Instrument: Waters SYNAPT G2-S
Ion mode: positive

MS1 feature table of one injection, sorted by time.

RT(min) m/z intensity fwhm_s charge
2.47 353.157 1.8e3 34 -
2.53 165.091 2.6e3 65 -
2.53 253.104 2.3e3 57 -
2.53 179.106 2.3e3 29 -
2.53 443.188 1.4e3 61 -
2.53 305.098 9.3e2 53 -
2.53 277.141 8.6e2 82 -
2.61 335.157 2.5e3 20 -
2.61 291.120 2.3e3 25 1
2.61 277.105 2.1e3 25 -
2.61 263.127 2.0e3 22 -
2.61 417.172 1.4e3 36 -
2.61 283.092 1.4e3 32 -
2.61 283.151 1.3e3 77 -
2.61 177.091 1.2e3 57 -
2.67 279.085 3.0e3 34 -
2.67 135.117 2.9e3 25 -
2.67 345.153 2.8e3 20 -
2.67 215.104 2.1e3 25 -
2.67 371.130 1.9e3 36 -
2.67 449.198 1.5e3 24 -
2.67 273.111 1.4e3 29 -
2.67 229.085 1.3e3 65 -
2.67 175.075 1.1e3 42 -
2.67 463.118 1.1e3 49 -
2.67 343.135 8.5e2 45 -
2.67 379.172 8.3e2 45 -
2.75 250.107 2.8e3 58 -
2.75 445.169 2.7e3 32 -
2.75 193.122 2.5e3 20 -
2.75 203.070 2.4e3 46 -
2.75 355.172 1.8e3 42 -
2.75 137.096 1.8e3 78 -
2.75 453.172 1.6e3 45 -
2.75 175.112 1.5e3 61 -
2.75 195.101 1.2e3 46 -
2.75 399.164 9.6e2 17 -
2.75 161.133 8.0e2 57 -
2.81 211.094 3.1e3 17 -
2.81 207.138 1.7e3 49 -
